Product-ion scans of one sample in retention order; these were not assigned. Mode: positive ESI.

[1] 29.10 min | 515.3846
369.224; 86 | 403.180; 72 | 427.415; 85 | 430.262; 97 | 441.261; 107 | 455.405; 149 | 457.421; 171 | 459.404; 461 | 462.501; 71 | 479.435; 146 | 480.416; 92 | 497.407; 999 | 498.335; 334 | 506.833; 104

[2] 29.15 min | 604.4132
132.122; 406 | 227.130; 999 | 228.146; 270 | 385.305; 101 | 407.319; 67 | 491.498; 67 | 519.342; 70 | 527.323; 54 | 545.348; 65 | 546.508; 130 | 569.432; 58 | 585.827; 85 | 586.530; 414 | 587.574; 493

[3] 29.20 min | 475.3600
109.101; 29 | 195.138; 256 | 196.141; 165 | 306.097; 43 | 307.100; 43 | 361.157; 50 | 362.160; 285 | 363.162; 441 | 365.178; 26 | 417.214; 22 | 417.372; 23 | 418.222; 315 | 419.226; 999 | 475.366; 46

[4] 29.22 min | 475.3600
331.198; 11 | 332.262; 18 | 417.222; 14 | 418.278; 104 | 419.266; 366 | 456.822; 15 | 458.363; 999 | 459.023; 33

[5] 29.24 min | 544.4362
309.372; 122 | 383.421; 114 | 390.426; 127 | 459.396; 252 | 481.531; 132 | 484.455; 118 | 485.381; 253 | 486.506; 135 | 487.472; 120 | 509.434; 300 | 512.505; 133 | 526.492; 734 | 527.508; 999 | 535.719; 148

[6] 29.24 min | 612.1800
149.045; 237 | 221.084; 276 | 223.081; 113 | 239.095; 178 | 285.010; 262 | 286.010; 107 | 287.007; 211 | 299.062; 176 | 301.059; 154 | 307.188; 110 | 355.070; 615 | 356.071; 379 | 357.068; 999 | 402.983; 125

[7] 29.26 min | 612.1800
221.104; 51 | 281.124; 70 | 355.109; 536 | 356.118; 378 | 357.126; 999 | 357.983; 35 | 373.156; 56 | 391.363; 35 | 527.485; 45 | 579.230; 79 | 593.495; 332 | 594.509; 182 | 595.494; 146 | 603.925; 51

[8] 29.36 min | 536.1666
149.045; 488 | 167.056; 161 | 221.084; 101 | 223.064; 100 | 225.043; 41 | 239.095; 65 | 281.051; 577 | 299.062; 999 | 326.966; 46 | 341.018; 78 | 344.977; 247 | 355.070; 23 | 359.029; 154 | 415.037; 423

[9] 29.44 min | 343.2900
101.040; 91 | 119.040; 218 | 231.252; 511 | 240.269; 38 | 243.157; 76 | 255.208; 61 | 259.273; 74 | 283.263; 134 | 285.322; 34 | 297.347; 38 | 299.366; 52 | 301.261; 36 | 325.376; 999 | 326.367; 79

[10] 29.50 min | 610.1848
149.045; 161 | 167.056; 50 | 221.084; 234 | 239.095; 165 | 266.999; 31 | 281.051; 127 | 285.010; 282 | 299.062; 223 | 311.295; 33 | 344.977; 42 | 355.070; 999 | 400.985; 105 | 415.037; 98 | 418.995; 71

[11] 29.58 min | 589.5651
306.270; 746 | 311.312; 424 | 459.459; 184 | 477.415; 155 | 489.214; 125 | 501.288; 166 | 502.547; 508 | 504.454; 132 | 529.457; 274 | 531.429; 332 | 545.516; 133 | 557.465; 139 | 571.455; 999 | 572.476; 208

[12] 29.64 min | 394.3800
223.261; 54 | 281.218; 50 | 283.277; 42 | 290.234; 39 | 296.278; 44 | 310.335; 39 | 318.239; 43 | 334.389; 79 | 335.272; 82 | 337.335; 36 | 339.351; 52 | 358.438; 100 | 376.391; 999 | 377.356; 798

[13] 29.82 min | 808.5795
99.044; 14 | 111.044; 19 | 146.982; 23 | 155.071; 11 | 171.138; 39 | 184.073; 314 | 199.169; 978 | 207.998; 15 | 227.201; 999 | 255.232; 36 | 625.514; 19 | 721.472; 13

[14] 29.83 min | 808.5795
184.004; 107 | 199.096; 565 | 227.153; 999 | 255.238; 55 | 459.461; 78 | 487.439; 59 | 503.506; 29 | 623.653; 81 | 625.813; 62 | 721.636; 49 | 749.611; 267 | 764.655; 38 | 790.640; 93 | 791.702; 474

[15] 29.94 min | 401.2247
271.135; 23 | 275.258; 17 | 289.241; 35 | 301.162; 22 | 311.314; 119 | 312.357; 35 | 327.160; 28 | 343.203; 22 | 345.211; 999 | 346.246; 80 | 355.384; 36 | 365.374; 30 | 383.409; 238 | 384.255; 51

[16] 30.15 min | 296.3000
111.091; 309 | 125.049; 174 | 142.139; 81 | 170.175; 214 | 184.145; 262 | 198.227; 195 | 212.248; 335 | 226.215; 318 | 238.151; 91 | 240.285; 327 | 254.201; 85 | 278.287; 418 | 279.238; 123 | 296.300; 999

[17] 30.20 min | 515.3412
347.141; 58 | 385.193; 36 | 403.204; 222 | 441.256; 360 | 459.266; 999 | 497.317; 30

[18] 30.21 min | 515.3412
427.326; 11 | 441.293; 190 | 441.973; 11 | 455.441; 16 | 457.440; 13 | 458.710; 18 | 459.349; 999 | 460.307; 33 | 496.507; 17 | 497.426; 111 | 498.464; 17

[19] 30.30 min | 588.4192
132.127; 382 | 355.339; 90 | 369.216; 85 | 500.459; 105 | 503.280; 165 | 514.000; 108 | 515.713; 87 | 528.561; 114 | 530.563; 244 | 531.821; 124 | 542.657; 118 | 570.515; 999 | 571.515; 462 | 580.141; 104

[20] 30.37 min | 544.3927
355.353; 314 | 383.403; 280 | 456.492; 93 | 457.352; 181 | 458.993; 260 | 473.904; 92 | 484.435; 135 | 486.347; 179 | 488.436; 104 | 508.430; 141 | 509.416; 235 | 512.425; 96 | 526.471; 999 | 527.452; 665

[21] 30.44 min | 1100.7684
227.129; 999 | 255.257; 33 | 271.314; 57 | 287.205; 34 | 359.290; 175 | 487.430; 31 | 531.425; 42 | 601.533; 33 | 619.549; 41 | 857.781; 43 | 901.628; 39 | 1016.545; 35 | 1082.757; 35 | 1083.900; 350

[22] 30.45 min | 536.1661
149.045; 480 | 167.056; 154 | 221.084; 99 | 223.064; 100 | 225.043; 31 | 239.095; 67 | 281.051; 544 | 299.062; 999 | 326.966; 44 | 341.018; 71 | 344.977; 204 | 359.029; 158 | 415.037; 442 | 503.107; 32

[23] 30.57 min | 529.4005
397.360; 74 | 399.296; 101 | 425.291; 75 | 453.399; 115 | 455.403; 97 | 471.505; 153 | 472.529; 67 | 473.479; 266 | 493.506; 85 | 494.528; 144 | 497.495; 71 | 511.363; 999 | 512.321; 406 | 520.866; 162

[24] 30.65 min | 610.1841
149.045; 182 | 167.056; 63 | 221.085; 268 | 239.095; 177 | 266.999; 36 | 281.052; 129 | 285.010; 353 | 299.062; 239 | 311.295; 28 | 344.977; 60 | 355.071; 999 | 400.985; 117 | 415.037; 95 | 418.996; 83

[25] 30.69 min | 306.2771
208.185; 201 | 219.930; 166 | 221.153; 169 | 222.183; 108 | 243.271; 135 | 246.214; 101 | 250.109; 142 | 260.147; 128 | 262.183; 115 | 263.196; 178 | 265.065; 131 | 278.243; 106 | 288.297; 999 | 289.107; 481

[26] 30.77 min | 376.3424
125.161; 37 | 169.111; 49 | 250.282; 40 | 264.275; 36 | 301.229; 35 | 313.328; 78 | 316.299; 41 | 320.290; 47 | 331.336; 78 | 341.354; 199 | 344.356; 38 | 358.262; 676 | 359.273; 999 | 360.189; 63

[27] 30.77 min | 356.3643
95.086; 39 | 97.101; 39 | 100.076; 95 | 109.101; 30 | 268.299; 28 | 282.316; 120 | 285.010; 79 | 286.009; 195 | 287.006; 88 | 295.300; 733 | 296.331; 117 | 310.346; 58 | 325.335; 25 | 338.342; 999

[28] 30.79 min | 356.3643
201.212; 14 | 230.042; 17 | 239.274; 18 | 267.252; 20 | 268.178; 29 | 269.086; 19 | 296.332; 56 | 297.313; 24 | 300.303; 15 | 311.387; 15 | 320.262; 17 | 321.271; 18 | 338.392; 999 | 339.295; 160

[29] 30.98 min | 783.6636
146.982; 438 | 147.986; 24 | 184.073; 999 | 185.077; 133 | 207.997; 33 | 208.253; 22 | 553.725; 25 | 576.090; 22 | 577.519; 44 | 578.525; 161 | 599.506; 39 | 600.504; 270 | 669.808; 26 | 724.496; 69

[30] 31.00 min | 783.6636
184.110; 75 | 499.297; 49 | 599.731; 54 | 600.668; 148 | 627.623; 47 | 686.735; 79 | 697.494; 59 | 723.460; 193 | 724.613; 999 | 725.717; 166 | 745.543; 65 | 747.674; 95 | 765.643; 222 | 766.677; 111

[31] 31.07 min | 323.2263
111.150; 58 | 137.094; 65 | 165.177; 71 | 179.190; 83 | 183.216; 52 | 221.251; 52 | 239.187; 62 | 263.208; 87 | 265.315; 104 | 267.299; 52 | 277.309; 102 | 287.249; 73 | 305.279; 999 | 306.237; 86

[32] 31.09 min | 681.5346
323.216; 999 | 324.109; 42 | 341.178; 24 | 367.249; 12 | 379.339; 26 | 397.248; 482 | 398.096; 15 | 415.272; 24 | 625.574; 14 | 651.672; 20 | 663.536; 96 | 664.554; 16

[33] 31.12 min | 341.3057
81.099; 146 | 83.072; 82 | 85.112; 50 | 95.084; 212 | 97.094; 227 | 109.083; 201 | 111.074; 136 | 123.078; 157 | 125.120; 43 | 137.072; 133 | 151.084; 72 | 249.215; 144 | 267.255; 524 | 285.287; 999

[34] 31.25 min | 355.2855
95.086; 21 | 97.102; 19 | 109.101; 34 | 127.112; 19 | 149.060; 84 | 177.091; 135 | 233.154; 640 | 243.103; 25 | 285.010; 195 | 299.165; 999 | 312.327; 26 | 313.331; 20 | 324.328; 35 | 337.329; 19

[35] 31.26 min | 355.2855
113.035; 170 | 130.985; 332 | 233.177; 301 | 243.139; 999 | 267.142; 122 | 295.256; 121 | 299.172; 742 | 300.250; 72 | 309.229; 69 | 310.351; 95 | 336.359; 105 | 337.361; 506 | 338.305; 89 | 355.283; 653

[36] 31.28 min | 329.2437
137.073; 74 | 175.130; 66 | 189.227; 104 | 203.227; 99 | 217.246; 109 | 251.017; 244 | 253.077; 469 | 255.188; 201 | 269.310; 155 | 273.259; 289 | 283.203; 70 | 301.317; 152 | 311.247; 999 | 312.318; 111

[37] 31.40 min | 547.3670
343.188; 59 | 427.300; 62 | 428.327; 70 | 431.264; 55 | 459.319; 51 | 471.424; 79 | 487.384; 174 | 488.496; 83 | 489.385; 172 | 511.539; 129 | 515.485; 214 | 528.501; 148 | 529.403; 999 | 530.454; 384

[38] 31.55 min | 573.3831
385.370; 81 | 473.814; 85 | 485.399; 85 | 501.552; 88 | 513.391; 159 | 514.711; 109 | 515.512; 285 | 517.437; 131 | 529.410; 82 | 537.377; 156 | 541.188; 107 | 554.553; 334 | 555.456; 999 | 556.382; 288

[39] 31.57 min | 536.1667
149.045; 578 | 167.056; 182 | 221.084; 103 | 223.064; 75 | 225.043; 76 | 239.095; 69 | 281.051; 542 | 299.062; 999 | 326.966; 60 | 341.018; 71 | 344.977; 330 | 355.070; 30 | 359.029; 136 | 415.037; 184

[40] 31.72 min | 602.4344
459.502; 117 | 490.508; 149 | 515.408; 999 | 542.397; 204 | 543.485; 119 | 544.561; 195 | 545.571; 152 | 546.508; 154 | 566.552; 94 | 567.530; 189 | 583.727; 211 | 584.530; 768 | 585.623; 899 | 593.602; 166

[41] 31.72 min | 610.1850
149.045; 444 | 167.056; 142 | 221.084; 487 | 225.043; 77 | 239.095; 335 | 266.999; 93 | 281.051; 262 | 285.010; 976 | 299.062; 495 | 344.977; 152 | 355.070; 999 | 400.985; 240 | 415.036; 86 | 418.996; 174

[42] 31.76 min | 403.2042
197.113; 16 | 283.327; 11 | 291.143; 40 | 329.226; 98 | 345.333; 10 | 347.216; 999 | 348.106; 41 | 367.380; 12 | 384.422; 56 | 385.360; 146 | 386.345; 13

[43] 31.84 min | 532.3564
420.268; 89 | 445.253; 84 | 447.250; 113 | 469.413; 106 | 472.538; 303 | 473.401; 200 | 474.472; 128 | 476.385; 399 | 486.483; 98 | 496.564; 134 | 497.479; 230 | 500.562; 90 | 514.427; 999 | 515.479; 967

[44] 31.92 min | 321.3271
135.160; 49 | 137.151; 54 | 163.204; 44 | 165.164; 60 | 209.213; 72 | 233.232; 85 | 239.290; 63 | 263.294; 129 | 265.234; 117 | 265.973; 69 | 279.267; 83 | 285.343; 56 | 303.333; 999 | 304.243; 49

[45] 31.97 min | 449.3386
123.035; 39 | 263.274; 40 | 375.430; 56 | 387.450; 37 | 389.345; 197 | 391.415; 154 | 392.472; 53 | 393.373; 53 | 403.396; 75 | 405.448; 75 | 413.375; 132 | 431.425; 999 | 432.382; 130 | 433.250; 68

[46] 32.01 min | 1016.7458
227.159; 999 | 255.231; 61 | 271.196; 47 | 315.334; 23 | 359.294; 100 | 403.441; 18 | 667.422; 17 | 773.721; 20 | 929.582; 21 | 931.631; 22 | 974.432; 16 | 980.889; 12 | 998.961; 47 | 999.797; 128

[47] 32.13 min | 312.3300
97.097; 31 | 137.157; 46 | 152.167; 34 | 220.131; 40 | 222.187; 80 | 238.230; 34 | 239.244; 267 | 240.213; 999 | 256.273; 425 | 268.278; 43 | 276.271; 41 | 277.284; 57 | 294.188; 162 | 295.301; 149

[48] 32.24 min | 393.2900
113.088; 249 | 114.112; 178 | 149.006; 558 | 149.970; 480 | 151.020; 367 | 167.097; 136 | 168.000; 146 | 263.134; 166 | 279.128; 157 | 280.131; 638 | 281.143; 938 | 335.333; 644 | 375.376; 999 | 376.348; 156

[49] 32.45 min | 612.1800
149.045; 112 | 221.084; 188 | 223.081; 85 | 239.095; 148 | 281.052; 74 | 285.010; 105 | 287.007; 79 | 299.062; 143 | 301.059; 107 | 355.070; 600 | 356.071; 347 | 357.068; 999 | 402.982; 70 | 417.035; 120

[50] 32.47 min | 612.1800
221.136; 44 | 223.104; 33 | 281.078; 61 | 283.100; 49 | 355.089; 520 | 356.063; 376 | 357.072; 999 | 371.145; 30 | 372.186; 28 | 373.124; 69 | 579.151; 93 | 593.707; 38 | 594.527; 65 | 595.458; 131

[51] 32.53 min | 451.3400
151.182; 36 | 293.336; 32 | 311.170; 35 | 335.359; 29 | 337.182; 33 | 377.413; 43 | 391.414; 182 | 392.412; 115 | 393.394; 48 | 395.420; 37 | 407.415; 37 | 432.492; 31 | 433.457; 999 | 434.434; 117

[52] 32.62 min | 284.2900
172.061; 111 | 173.022; 76 | 182.098; 102 | 186.190; 160 | 198.133; 70 | 214.251; 102 | 224.190; 579 | 226.177; 164 | 228.201; 179 | 239.252; 225 | 242.001; 152 | 256.266; 99 | 266.244; 999 | 267.156; 959

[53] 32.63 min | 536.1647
104.107; 49 | 149.045; 464 | 167.056; 162 | 221.084; 99 | 223.064; 93 | 225.043; 34 | 239.095; 65 | 281.051; 547 | 299.062; 999 | 326.965; 45 | 341.018; 76 | 344.977; 214 | 359.029; 155 | 415.037; 458

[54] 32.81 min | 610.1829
149.045; 176 | 167.056; 69 | 221.084; 279 | 225.043; 29 | 239.095; 199 | 266.999; 31 | 281.051; 126 | 285.010; 350 | 299.062; 249 | 344.977; 65 | 355.070; 999 | 400.985; 124 | 415.037; 92 | 418.996; 84

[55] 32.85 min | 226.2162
100.130; 208 | 108.119; 22 | 141.154; 132 | 142.185; 40 | 150.191; 175 | 155.200; 29 | 166.055; 380 | 167.128; 999 | 168.190; 27 | 185.059; 22 | 190.048; 27 | 194.057; 31 | 208.207; 456 | 209.197; 210

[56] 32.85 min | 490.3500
97.987; 392 | 161.127; 348 | 183.838; 563 | 203.143; 445 | 206.179; 448 | 214.231; 451 | 226.213; 519 | 244.993; 393 | 247.170; 471 | 273.112; 910 | 324.325; 999 | 327.396; 402 | 416.131; 456 | 432.375; 630

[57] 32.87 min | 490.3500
151.177; 61 | 273.163; 157 | 317.294; 20 | 324.357; 26 | 329.231; 81 | 347.221; 23 | 402.399; 19 | 405.157; 31 | 434.401; 88 | 454.501; 22 | 455.386; 208 | 460.378; 29 | 472.465; 322 | 473.392; 999

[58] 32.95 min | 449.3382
123.086; 61 | 319.191; 51 | 359.311; 41 | 373.408; 56 | 375.462; 51 | 389.427; 277 | 391.368; 118 | 393.321; 69 | 403.653; 71 | 413.429; 119 | 417.404; 45 | 431.423; 999 | 432.389; 75 | 433.237; 36

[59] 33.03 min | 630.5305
363.265; 23 | 475.436; 85 | 476.438; 106 | 501.457; 15 | 518.453; 999 | 519.180; 48 | 558.628; 15 | 612.580; 23 | 615.587; 24

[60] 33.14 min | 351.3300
123.119; 64 | 151.081; 61 | 207.205; 125 | 211.134; 60 | 225.211; 68 | 239.221; 76 | 249.249; 68 | 253.196; 88 | 267.229; 148 | 295.192; 64 | 305.354; 180 | 315.295; 112 | 321.314; 284 | 333.295; 999

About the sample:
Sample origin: Homo sapiens
Instrument: LTQ Orbitrap Velos
Study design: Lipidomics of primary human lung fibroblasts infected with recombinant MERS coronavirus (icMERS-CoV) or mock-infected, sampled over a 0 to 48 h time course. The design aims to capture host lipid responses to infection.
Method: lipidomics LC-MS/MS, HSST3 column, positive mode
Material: primary lung fibroblasts
Treatment: icMERS-CoV infection
Time: 12 h
Study: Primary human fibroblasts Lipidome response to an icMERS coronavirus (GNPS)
